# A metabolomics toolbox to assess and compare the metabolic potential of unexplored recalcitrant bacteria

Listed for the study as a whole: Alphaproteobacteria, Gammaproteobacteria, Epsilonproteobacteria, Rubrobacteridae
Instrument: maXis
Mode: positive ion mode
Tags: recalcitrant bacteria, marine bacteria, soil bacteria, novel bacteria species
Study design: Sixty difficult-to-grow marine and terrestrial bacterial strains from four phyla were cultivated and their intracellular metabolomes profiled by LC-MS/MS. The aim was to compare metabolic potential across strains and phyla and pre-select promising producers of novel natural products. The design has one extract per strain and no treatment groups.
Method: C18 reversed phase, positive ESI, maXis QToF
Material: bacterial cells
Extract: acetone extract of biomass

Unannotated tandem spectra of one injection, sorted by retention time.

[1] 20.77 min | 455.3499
{"mz_array": [301.1415, 413.2664, 414.2705, 415.2721, 453.3333, 455.3495],
 "intensity_array": [69, 460, 122, 33, 249, 999]}

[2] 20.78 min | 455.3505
{"mz_array": [301.1415, 413.2669, 414.2704, 453.3344, 455.3501],
 "intensity_array": [32, 176, 52, 95, 999]}

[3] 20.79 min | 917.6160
{"mz_array": [309.2793, 915.6014, 917.6170],
 "intensity_array": [17, 23, 999]}

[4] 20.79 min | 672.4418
{"mz_array": [199.1337, 239.1650, 309.2795, 310.2829, 637.4064, 669.9168, 670.4247, 670.9282, 672.4421],
 "intensity_array": [17, 12, 37, 10, 12, 29, 42, 31, 999]}

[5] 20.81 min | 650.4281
{"mz_array": [199.1326, 239.1649, 277.2151, 309.2798, 310.2812, 321.2430, 615.3912, 615.8917, 647.9056, 648.4096, 648.9126, 650.4285],
 "intensity_array": [10, 8, 6, 28, 7, 6, 9, 7, 11, 26, 19, 999]}

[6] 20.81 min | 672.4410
{"mz_array": [199.1320, 239.1655, 309.2794, 347.2927, 348.2967, 637.4045, 637.9053, 669.9215, 670.4234, 670.9257, 672.4417],
 "intensity_array": [15, 8, 26, 58, 15, 13, 9, 12, 29, 19, 999]}

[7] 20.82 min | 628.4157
{"mz_array": [199.1331, 309.2787, 310.2817, 593.3806, 593.8775, 625.8969, 626.3997, 626.9019, 628.4158],
 "intensity_array": [25, 33, 8, 11, 8, 11, 23, 20, 999]}

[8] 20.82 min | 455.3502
{"mz_array": [301.1418, 413.2674, 414.2704, 453.3330, 455.3502],
 "intensity_array": [20, 70, 20, 79, 999]}

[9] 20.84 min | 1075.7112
{"mz_array": [793.4542, 794.4532, 903.5983, 904.6042, 1073.7075, 1075.7106],
 "intensity_array": [28, 10, 16, 9, 47, 999]}

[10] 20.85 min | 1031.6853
{"mz_array": [283.2622, 749.4259, 750.4360, 859.5721, 860.5756, 1029.6940, 1031.6842],
 "intensity_array": [7, 16, 7, 12, 6, 26, 999]}

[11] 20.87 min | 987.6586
{"mz_array": [199.1327, 230.1395, 283.2641, 705.4051, 985.6494, 987.6587],
 "intensity_array": [7, 6, 7, 10, 21, 999]}

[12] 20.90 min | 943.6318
{"mz_array": [199.1338, 230.1392, 283.2628, 661.3729, 941.6151, 943.6313],
 "intensity_array": [6, 7, 7, 9, 17, 999]}

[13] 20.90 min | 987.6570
{"mz_array": [230.1380, 283.2639, 705.4046, 985.6643, 987.6583],
 "intensity_array": [10, 13, 10, 25, 999]}

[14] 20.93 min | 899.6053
{"mz_array": [283.2618, 309.2788, 897.5919, 899.6053],
 "intensity_array": [8, 10, 16, 999]}

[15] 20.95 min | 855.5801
{"mz_array": [283.2637, 650.4290, 853.5659, 855.5793],
 "intensity_array": [12, 11, 22, 999]}

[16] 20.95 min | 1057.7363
{"mz_array": [69.0697, 230.1394, 271.1518, 309.2790, 310.2823, 727.4966, 728.5005, 775.4813, 799.5154, 800.5179, 813.5330, 899.6021, 900.6068, 931.5965, 957.6479, 958.6514, 1055.7198, 1057.7345],
 "intensity_array": [8, 49, 8, 39, 13, 22, 8, 11, 23, 9, 10, 21, 12, 8, 18, 8, 84, 999]}

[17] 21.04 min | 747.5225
{"mz_array": [745.5060, 747.5216],
 "intensity_array": [18, 999]}

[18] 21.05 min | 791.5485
{"mz_array": [507.2776, 789.5320, 791.5479],
 "intensity_array": [9, 44, 999]}

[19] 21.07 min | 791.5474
{"mz_array": [507.2775, 789.5312, 791.5478],
 "intensity_array": [7, 21, 999]}

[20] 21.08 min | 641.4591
{"mz_array": [308.2564, 309.2601, 339.1970, 356.2222, 357.2251, 374.2336, 375.2357, 544.5059, 545.5090, 564.8517, 565.3550, 577.3630, 624.4627, 625.4658, 626.4724, 639.4067, 639.9066, 641.4587],
 "intensity_array": [90, 14, 13, 25, 6, 62, 9, 20, 8, 16, 11, 15, 101, 30, 6, 28, 29, 999]}

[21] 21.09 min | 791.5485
{"mz_array": [507.2772, 789.5332, 791.5490],
 "intensity_array": [8, 15, 999]}

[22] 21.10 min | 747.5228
{"mz_array": [745.5050, 747.5227],
 "intensity_array": [14, 999]}

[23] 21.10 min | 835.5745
{"mz_array": [551.3031, 833.5572, 835.5732],
 "intensity_array": [8, 19, 999]}

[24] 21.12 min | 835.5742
{"mz_array": [551.3044, 833.5586, 835.5750],
 "intensity_array": [11, 14, 999]}

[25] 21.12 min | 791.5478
{"mz_array": [507.2772, 789.5300, 791.5489],
 "intensity_array": [6, 14, 999]}

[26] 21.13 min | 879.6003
{"mz_array": [595.3305, 877.5855, 879.6019],
 "intensity_array": [11, 21, 999]}

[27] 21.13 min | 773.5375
{"mz_array": [463.2516, 773.5385],
 "intensity_array": [6, 999]}

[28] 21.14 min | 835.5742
{"mz_array": [551.3021, 833.5562, 835.5748],
 "intensity_array": [12, 15, 999]}

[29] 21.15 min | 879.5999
{"mz_array": [595.3297, 877.5845, 879.6011],
 "intensity_array": [11, 16, 999]}

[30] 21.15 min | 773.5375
{"mz_array": [463.2504, 773.5377],
 "intensity_array": [6, 999]}

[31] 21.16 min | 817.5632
{"mz_array": [507.2769, 747.5214, 815.5561, 816.0585, 817.5643],
 "intensity_array": [10, 7, 7, 6, 999]}

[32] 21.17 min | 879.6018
{"mz_array": [595.3304, 877.5830, 879.6019],
 "intensity_array": [13, 14, 999]}

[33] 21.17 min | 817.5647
{"mz_array": [507.2783, 579.2987, 817.5644],
 "intensity_array": [8, 6, 999]}

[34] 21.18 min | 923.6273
{"mz_array": [639.3557, 921.6086, 923.6264],
 "intensity_array": [14, 20, 999]}

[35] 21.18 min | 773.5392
{"mz_array": [773.5385],
 "intensity_array": [999]}

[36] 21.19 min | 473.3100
{"mz_array": [311.2948, 473.3088],
 "intensity_array": [9, 999]}

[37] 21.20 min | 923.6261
{"mz_array": [639.3553, 640.3584, 921.6093, 923.6265],
 "intensity_array": [14, 5, 20, 999]}

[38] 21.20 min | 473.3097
{"mz_array": [311.2955, 473.3092],
 "intensity_array": [12, 999]}

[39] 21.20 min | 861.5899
{"mz_array": [551.3037, 791.5494, 861.5908],
 "intensity_array": [11, 5, 999]}

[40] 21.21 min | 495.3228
{"mz_array": [311.2946, 495.3221],
 "intensity_array": [20, 999]}

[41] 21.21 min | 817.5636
{"mz_array": [507.2774, 817.5637],
 "intensity_array": [11, 999]}

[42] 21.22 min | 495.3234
{"mz_array": [311.2955, 312.2991, 495.3224],
 "intensity_array": [26, 7, 999]}

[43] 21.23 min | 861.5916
{"mz_array": [551.3049, 623.3232, 861.5916],
 "intensity_array": [13, 5, 999]}

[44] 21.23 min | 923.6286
{"mz_array": [639.3565, 921.6010, 923.6282],
 "intensity_array": [17, 41, 999]}

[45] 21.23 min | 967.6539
{"mz_array": [683.3821, 684.3840, 965.6341, 967.6541],
 "intensity_array": [16, 6, 27, 999]}

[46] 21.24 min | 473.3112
{"mz_array": [311.2951, 473.3087],
 "intensity_array": [18, 999]}

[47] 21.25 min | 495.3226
{"mz_array": [311.2950, 312.2982, 495.3220],
 "intensity_array": [27, 7, 999]}

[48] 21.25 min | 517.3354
{"mz_array": [311.2953, 312.2985, 517.3351],
 "intensity_array": [36, 12, 999]}

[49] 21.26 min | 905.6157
{"mz_array": [595.3292, 596.3295, 667.3502, 903.6049, 905.6163],
 "intensity_array": [15, 5, 7, 6, 999]}

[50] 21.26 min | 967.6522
{"mz_array": [683.3814, 684.3859, 965.6234, 967.6533],
 "intensity_array": [18, 8, 38, 999]}

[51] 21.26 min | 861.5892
{"mz_array": [441.2967, 551.3040, 859.5741, 861.5895],
 "intensity_array": [8, 9, 8, 999]}

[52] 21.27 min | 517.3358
{"mz_array": [311.2954, 312.2987, 517.3348],
 "intensity_array": [46, 13, 999]}

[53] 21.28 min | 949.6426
{"mz_array": [639.3560, 640.3572, 711.3781, 879.5997, 947.6282, 949.6427],
 "intensity_array": [18, 6, 8, 7, 11, 999]}

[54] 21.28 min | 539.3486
{"mz_array": [311.2944, 312.2987, 539.3481],
 "intensity_array": [36, 11, 999]}

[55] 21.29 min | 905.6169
{"mz_array": [595.3290, 667.3512, 903.6037, 905.6174],
 "intensity_array": [14, 6, 10, 999]}

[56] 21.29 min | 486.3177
{"mz_array": [311.2952, 312.2981, 337.3107, 486.3161],
 "intensity_array": [32, 8, 8, 999]}

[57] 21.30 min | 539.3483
{"mz_array": [311.2951, 312.2990, 539.3478],
 "intensity_array": [47, 13, 999]}

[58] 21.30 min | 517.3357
{"mz_array": [311.2946, 312.2971, 517.3346],
 "intensity_array": [33, 9, 999]}

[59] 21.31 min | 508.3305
{"mz_array": [311.2946, 312.2981, 337.3111, 467.3496, 508.3293],
 "intensity_array": [31, 8, 11, 5, 999]}

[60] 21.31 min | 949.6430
{"mz_array": [639.3559, 640.3558, 711.3745, 947.6327, 949.6427],
 "intensity_array": [13, 5, 6, 11, 999]}

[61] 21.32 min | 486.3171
{"mz_array": [311.2953, 337.3120, 486.3166],
 "intensity_array": [24, 8, 999]}

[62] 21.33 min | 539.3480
{"mz_array": [89.0605, 311.2952, 312.2986, 539.3474],
 "intensity_array": [6, 45, 13, 999]}

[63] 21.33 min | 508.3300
{"mz_array": [311.2955, 312.2986, 337.3112, 467.3494, 508.3292],
 "intensity_array": [19, 6, 10, 12, 999]}

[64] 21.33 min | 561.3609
{"mz_array": [311.2944, 312.2974, 530.3435, 530.8456, 561.3604],
 "intensity_array": [40, 9, 10, 5, 999]}

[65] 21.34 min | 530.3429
{"mz_array": [311.2952, 312.2984, 337.3104, 338.3138, 530.3422],
 "intensity_array": [31, 5, 19, 8, 999]}

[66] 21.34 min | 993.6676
{"mz_array": [683.3824, 684.3853, 755.4041, 991.6591, 993.6689],
 "intensity_array": [20, 8, 5, 13, 999]}

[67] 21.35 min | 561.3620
{"mz_array": [89.0596, 311.2950, 312.2991, 530.3448, 561.3610],
 "intensity_array": [5, 46, 13, 9, 999]}

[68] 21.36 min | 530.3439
{"mz_array": [311.2952, 312.2982, 337.3099, 338.3122, 530.3426],
 "intensity_array": [22, 6, 22, 8, 999]}

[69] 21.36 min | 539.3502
{"mz_array": [89.0599, 90.9767, 311.2947, 312.2988, 539.3479],
 "intensity_array": [5, 6, 45, 12, 999]}

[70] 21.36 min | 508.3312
{"mz_array": [311.2954, 337.3119, 338.3139, 441.2962, 467.3494, 508.3298],
 "intensity_array": [9, 13, 5, 6, 15, 999]}

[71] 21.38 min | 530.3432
{"mz_array": [89.0598, 311.2961, 337.3112, 338.3130, 530.3425],
 "intensity_array": [6, 12, 24, 8, 999]}

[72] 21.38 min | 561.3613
{"mz_array": [311.2950, 312.2979, 530.3438, 559.3515, 561.3611],
 "intensity_array": [38, 12, 12, 6, 999]}

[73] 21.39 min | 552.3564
{"mz_array": [89.0595, 144.0780, 311.2943, 312.2972, 337.3105, 338.3139, 517.3348, 549.8541, 550.3540, 552.3562],
 "intensity_array": [6, 5, 14, 7, 22, 9, 10, 16, 14, 999]}

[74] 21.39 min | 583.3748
{"mz_array": [89.0599, 133.0855, 311.2948, 312.2986, 552.3560, 552.8555, 580.8699, 583.3739],
 "intensity_array": [6, 6, 39, 15, 23, 9, 5, 999]}
